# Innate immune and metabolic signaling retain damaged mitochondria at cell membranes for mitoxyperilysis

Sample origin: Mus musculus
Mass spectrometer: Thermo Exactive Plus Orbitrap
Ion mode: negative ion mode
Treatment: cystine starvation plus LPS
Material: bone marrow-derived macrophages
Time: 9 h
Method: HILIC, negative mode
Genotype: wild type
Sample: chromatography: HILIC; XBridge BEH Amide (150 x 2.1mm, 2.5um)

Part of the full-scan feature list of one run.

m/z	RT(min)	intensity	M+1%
132.9697	3.82	2.9e4	-
265.0745	3.82	2.7e4	-
91.0219	3.86	7.0e4	-
228.0699	3.90	3.1e5	8
313.0782	3.90	2.1e5	-
174.0229	3.90	7.7e4	-
167.1440	3.90	6.1e4	-
375.1847	3.90	4.3e4	-
314.0775	3.90	3.7e4	-
483.1689	3.94	6.1e4	17
164.9862	3.94	4.0e4	-
167.0383	3.98	4.3e5	4
217.1079	3.98	4.0e5	8
434.2369	3.98	3.5e5	23
249.1527	3.98	2.7e5	11
136.9913	3.98	2.3e5	-
133.9917	3.98	1.5e5	-
165.0192	3.98	4.6e4	-
61.9747	3.98	3.4e4	-
235.1006	3.98	3.2e4	-
80.9649	3.98	2.9e4	-
240.0590	4.03	2.2e5	6
224.0277	4.03	1.0e5	-
410.2368	4.03	9.7e4	20
275.0358	4.03	7.5e4	-
61.9934	4.03	3.4e4	-
277.0329	4.03	3.2e4	-
62.0006	4.03	2.7e4	-
195.1389	4.07	3.5e5	-
169.0869	4.07	7.9e4	-
125.0970	4.07	4.2e4	-
223.1337	4.07	4.0e4	-
437.2403	4.11	1.4e5	-
436.2525	4.11	3.2e4	28
154.0634	4.11	2.9e4	-
388.2526	4.15	6.4e5	18
152.9863	4.15	4.5e5	2
301.1658	4.15	1.2e5	15
182.0458	4.15	7.8e4	9
361.1869	4.15	7.5e4	-
337.1425	4.15	6.1e4	12
247.0434	4.15	2.9e4	-
61.9825	4.15	2.9e4	-
390.2682	4.19	3.6e5	22
193.0869	4.19	2.9e5	-
137.0356	4.19	1.2e5	-
386.2368	4.19	6.5e4	25
155.1441	4.24	6.1e4	-
415.3063	4.24	3.9e4	-
126.9956	4.28	5.3e5	4
241.9961	4.28	3.5e5	-
242.9942	4.28	1.2e5	17
233.1032	4.28	5.0e4	-
362.2370	4.32	4.9e5	17
317.1353	4.32	2.4e5	-
197.0488	4.32	2.3e5	5
360.2213	4.32	1.8e5	19
191.1077	4.32	1.4e5	12
290.1161	4.32	1.2e5	-
213.0767	4.32	1.0e5	11
242.4975	4.32	4.9e4	-
141.0557	4.32	3.0e4	-
217.1807	4.36	4.4e4	-
154.0145	4.36	3.4e4	-
177.0920	4.36	2.7e4	-
233.0817	4.40	6.9e4	-
92.0264	4.40	6.0e4	-
137.0244	4.45	3.5e5	5
155.0714	4.45	2.5e5	6
239.2014	4.45	1.2e5	13
297.2796	4.45	5.8e4	-
99.0451	4.45	5.3e4	-
267.0999	4.45	4.3e4	-
163.0765	4.45	4.2e4	-
193.0902	4.45	4.2e4	-
283.1548	4.45	2.7e4	-
241.2172	4.49	2.7e5	13
225.0619	4.49	1.9e5	6
149.0096	4.49	1.5e5	-
166.0404	4.49	1.4e5	5
113.0608	4.49	1.3e5	-
334.2055	4.49	1.1e5	16
144.0455	4.49	9.5e4	-
189.0920	4.49	4.5e4	-
275.2223	4.49	2.8e4	-
287.1052	4.49	2.8e4	-
149.0608	4.53	8.2e5	7
339.3269	4.53	7.1e5	21
325.3111	4.53	2.4e5	16
213.1860	4.53	2.3e5	10
229.0385	4.53	2.1e5	4
199.0167	4.53	1.8e5	6
215.0513	4.53	1.3e5	11
151.0400	4.53	1.1e5	-
225.1858	4.53	5.0e4	15
183.0332	4.53	3.9e4	-
152.0352	4.53	3.8e4	-
199.1703	4.57	5.1e5	8
311.2954	4.57	3.1e5	21
197.1546	4.57	1.4e5	11
140.9863	4.57	1.2e5	-
211.1702	4.57	3.2e4	-
297.2432	4.57	2.8e4	-
305.2482	4.62	3.5e4	-
286.0750	4.62	3.3e4	-
473.2177	4.66	8.6e5	27
449.1734	4.66	7.9e5	24
697.4708	4.66	3.2e5	41
303.2327	4.66	1.3e5	20
476.1920	4.66	4.2e4	-
567.5360	4.66	4.2e4	34
329.2484	4.66	3.1e4	-
281.2484	4.70	5.5e5	14
127.0400	4.70	1.0e5	-
182.9885	4.70	9.7e4	-
83.0500	4.70	8.5e4	-
185.0124	4.70	7.8e4	-
164.0175	4.70	6.5e4	-
422.2028	4.70	3.3e4	-
187.0611	4.70	3.3e4	-
269.2483	4.74	4.2e5	16
138.0196	4.74	2.2e5	5
125.9288	4.74	1.7e5	-
197.0585	4.74	1.5e5	-
173.0140	4.74	1.3e5	-
125.9002	4.74	1.0e5	-
669.4381	4.74	1.0e5	40
112.9855	4.74	8.9e4	-
175.0112	4.74	7.5e4	-
327.2326	4.74	6.3e4	24
233.0276	4.74	6.2e4	-
94.9904	4.74	5.1e4	-
135.0451	4.74	4.6e4	-
393.2776	4.74	4.5e4	-
179.0746	4.74	4.4e4	-
158.9390	4.74	4.1e4	-
199.0554	4.74	4.1e4	-
319.2408	4.74	4.0e4	-
279.2327	4.74	3.9e4	25
129.0556	4.74	3.3e4	-
301.2168	4.74	3.2e4	-
121.0295	4.78	4.3e5	5
165.0226	4.78	2.6e5	-
253.2172	4.78	1.1e5	17
129.0306	4.78	9.6e4	-
325.1421	4.78	8.0e4	18
539.5034	4.78	5.0e4	53
293.0797	4.78	3.9e4	-
199.0280	4.78	3.9e4	-
320.0985	4.78	3.4e4	-
395.1840	4.78	3.0e4	38
146.9659	4.82	1.1e5	-
511.4724	4.82	8.2e4	37
194.0127	4.82	7.4e4	-
247.1911	4.82	3.2e4	-
291.2092	4.82	3.2e4	-
383.1840	4.82	3.2e4	25
206.9749	4.82	2.9e4	-
381.1683	4.82	2.7e4	-
155.0463	4.87	5.2e5	-
234.1136	4.87	2.8e4	-
241.2172	4.91	1.8e5	13
267.1114	4.91	4.4e4	-
399.2151	4.91	3.8e4	26
114.0196	4.95	8.7e5	-
227.2016	4.95	7.6e5	12
341.1372	4.95	3.7e5	12
463.1526	4.95	5.4e4	-
241.1078	4.95	3.9e4	-
305.1602	4.95	3.3e4	-
295.0952	4.95	2.9e4	-
341.1734	4.99	7.8e4	-
368.1560	4.99	4.8e4	-
426.2342	5.08	5.4e4	-
355.1526	5.08	4.5e4	-
200.1734	5.08	4.4e4	-
165.0589	5.08	4.0e4	-
104.9748	5.08	2.9e4	-
140.9514	5.08	2.8e4	-
426.1977	5.12	1.7e5	-
182.8248	5.12	8.7e4	-
387.0844	5.12	5.1e4	-
78.9262	5.12	4.3e4	-
163.8963	5.12	4.2e4	-
184.8227	5.12	4.1e4	-
401.1761	5.12	3.0e4	-
201.0767	5.20	9.0e5	-
137.9866	5.20	8.5e5	-
489.2128	5.20	8.2e5	-
155.0714	5.20	8.1e5	-
243.1235	5.20	8.1e5	-
141.0921	5.20	7.9e5	-
215.1286	5.20	7.6e5	-
229.1079	5.20	7.6e5	-
127.0765	5.20	6.8e5	-
113.0607	5.20	6.8e5	-
241.9961	5.20	6.7e5	-
241.1443	5.20	6.4e5	-
227.1651	5.20	6.2e5	-
199.1702	5.20	5.6e5	-
187.0612	5.20	5.6e5	-
111.0452	5.20	5.4e5	-
79.9570	5.20	5.3e5	-
211.0975	5.20	4.7e5	-
273.1339	5.20	4.2e5	-
213.0769	5.20	3.2e5	-
241.1080	5.20	3.2e5	-
239.0593	5.24	7.4e5	-
269.1393	5.24	7.0e5	-
267.0905	5.24	6.6e5	-
426.3408	5.24	6.6e5	-
265.0746	5.24	5.6e5	-
157.0505	5.24	5.5e5	-
455.2412	5.24	4.9e5	-
179.0350	5.24	4.4e5	-
101.0243	5.24	4.2e5	-
75.0084	5.24	3.5e5	-
475.2647	5.24	3.5e5	-
273.1272	5.24	3.2e5	-
227.0924	5.24	3.0e5	-
287.1874	5.24	2.1e5	-
273.6285	5.24	2.0e5	-
847.5390	5.27	8.5e5	43
856.5106	5.27	8.5e5	-
758.5012	5.27	7.7e5	-
811.5355	5.27	7.2e5	-
192.0666	5.27	6.1e5	-
88.0038	5.27	5.1e5	-
831.5057	5.27	5.0e5	-
135.9451	5.27	5.0e5	-
821.5580	5.27	4.6e5	-
97.0658	5.27	4.3e5	-
819.5417	5.27	3.8e5	-
808.5138	5.27	3.7e5	-
845.5233	5.27	3.1e5	-
114.9341	5.27	3.1e5	-
325.1842	5.27	2.5e5	19
118.9269	5.27	2.5e5	-
189.1133	5.27	2.4e5	-
117.0557	5.31	8.1e5	-
732.4840	5.31	6.9e5	38
61.0176	5.31	5.9e5	-
72.9927	5.31	4.5e5	-
114.0383	5.31	3.8e5	-
341.1968	5.31	2.9e5	-
176.0563	5.31	2.8e5	-
311.1684	5.31	2.5e5	-
147.0663	5.31	1.8e5	-
174.0229	5.31	1.8e5	-
339.1998	5.31	1.5e5	-
117.0193	5.31	1.5e5	-
265.1475	5.31	1.1e5	-
138.9706	5.31	9.0e4	-
213.1859	5.31	8.4e4	-
185.0566	5.31	5.5e4	-
117.9287	5.35	7.2e5	-
160.0615	5.35	2.3e5	-
176.0386	5.35	2.1e5	-
742.5410	5.35	1.7e5	-
115.0036	5.35	1.6e5	-
700.5312	5.35	1.6e5	48
269.2482	5.35	1.4e5	-
237.0913	5.35	1.4e5	-
134.8648	5.35	1.2e5	-
185.1117	5.35	1.1e5	-
311.2953	5.35	9.4e4	-
136.8917	5.35	7.4e4	-
726.5464	5.35	5.4e4	-
121.0407	5.39	8.3e5	-
131.0349	5.39	5.6e5	-
134.8946	5.39	2.8e5	-
132.8678	5.39	2.7e5	-
116.9724	5.39	1.5e5	-
716.5263	5.39	1.0e5	-
139.0036	5.39	6.8e4	-
205.1595	5.39	5.5e4	-
179.0380	5.43	7.8e4	-
279.2326	5.43	3.7e4	-
213.0378	5.43	3.1e4	-
155.0017	5.47	5.3e5	-
300.0392	5.47	2.9e5	-
119.0169	5.47	2.9e5	-
215.0512	5.47	2.6e5	13
98.0247	5.47	2.5e5	-
134.0472	5.47	2.4e5	-
71.0134	5.47	2.3e5	-
139.9989	5.47	1.9e5	-
233.1544	5.47	1.8e5	16
233.0274	5.47	1.2e5	15
143.0825	5.47	1.0e5	-
247.0583	5.47	5.6e4	-
307.0774	5.47	5.2e4	-
112.9992	5.47	3.4e4	-
196.0250	5.47	2.8e4	-
281.2482	5.51	5.5e5	17
151.0400	5.51	4.4e5	-
303.2327	5.51	2.6e5	22
124.9879	5.51	1.8e5	-
139.9751	5.51	1.3e5	-
337.2358	5.51	1.2e5	24
96.9600	5.51	1.0e5	-
365.2671	5.51	7.1e4	-
233.0040	5.51	6.9e4	-
233.0429	5.51	6.2e4	-
107.0502	5.51	5.7e4	-
223.0198	5.51	4.3e4	-
179.0923	5.51	4.2e4	-
305.0227	5.51	3.4e4	-
61.9931	5.51	3.0e4	-
140.9829	5.51	2.8e4	-
110.9757	5.56	3.8e5	-
379.2520	5.56	5.7e4	-
211.0222	5.56	5.1e4	-
147.9464	5.56	4.3e4	-
281.0275	5.56	3.6e4	-
229.0385	5.56	3.2e4	-
133.9916	5.56	3.1e4	-
166.0144	5.60	3.2e4	-
123.9020	5.64	3.7e5	-
125.9002	5.64	1.4e5	-
143.9913	5.64	1.3e5	-
213.9967	5.64	1.3e5	-
62.9848	5.64	1.1e5	-
125.8991	5.64	8.9e4	-
127.8972	5.64	6.4e4	-
239.0145	5.64	3.3e4	-
188.9862	5.64	3.2e4	-
186.9778	5.64	3.0e4	-
63.9921	5.68	3.9e5	-
82.9538	5.68	5.8e4	-
82.9458	5.68	3.1e4	-
146.9659	5.72	6.9e5	-
119.9469	5.72	1.1e5	-
178.8153	5.72	8.2e4	-
176.8171	5.72	5.5e4	-
61.9830	5.72	3.4e4	-
121.9439	5.72	3.0e4	-
126.9358	5.72	3.0e4	-
61.9749	5.72	3.0e4	-
112.9879	5.76	4.3e4	-
231.9431	5.76	3.1e4	-
138.8754	5.76	2.8e4	-
222.7644	5.80	5.5e4	-
224.7624	5.80	4.3e4	-
136.8773	5.80	3.0e4	-
160.8429	5.84	6.1e5	-
315.9737	5.84	4.5e5	10
114.9362	5.84	3.3e5	-
165.8943	5.84	3.3e5	-
163.8964	5.84	3.2e5	-
158.8449	5.84	2.8e5	-
169.8494	5.84	2.6e5	-
162.8409	5.84	2.3e5	-
313.9757	5.84	2.2e5	8
167.8514	5.84	1.8e5	-
141.9237	5.84	1.2e5	-
182.8247	5.84	1.1e5	-
180.8418	5.84	8.9e4	-
178.8439	5.84	8.2e4	-
171.8476	5.84	6.6e4	-
180.8268	5.84	5.4e4	-
184.8226	5.84	4.5e4	-
143.9123	5.84	3.7e4	-
141.9143	5.84	3.2e4	-
125.9288	5.88	1.5e5	-
168.9893	5.88	1.2e5	-
161.9135	5.88	8.4e4	-
61.9929	5.88	3.8e4	-
167.0382	6.09	6.6e4	-
277.1441	6.30	4.4e4	-
213.9967	6.30	3.8e4	-
152.9863	6.34	2.6e5	-
141.0168	6.34	9.9e4	-
71.0498	6.34	5.2e4	-
200.0174	6.34	5.0e4	-
89.0242	6.34	4.9e4	-
197.0429	6.34	4.6e4	-
126.9049	6.34	4.3e4	-
137.9666	6.34	3.5e4	-
156.9963	6.34	2.8e4	-
112.9855	6.38	6.2e4	-
169.0868	6.38	4.7e4	-
192.9891	6.38	3.3e4	-
134.0471	6.38	2.8e4	-
119.9760	6.47	1.7e5	-
166.0145	6.47	2.8e4	-
114.9362	6.51	4.5e5	-
162.8408	6.63	3.6e4	-
100.9608	6.63	3.2e4	-
79.9569	6.72	2.8e4	-
197.0486	6.76	7.9e4	-
189.0178	6.84	4.2e4	-
126.9049	6.88	4.3e4	-
129.0920	6.88	2.7e4	-
288.9912	6.97	1.7e5	5
229.0384	6.97	1.3e5	-
80.9647	6.97	5.4e4	-
61.9825	6.97	3.4e4	-
99.9257	6.97	2.7e4	-
197.0486	7.01	1.1e5	10
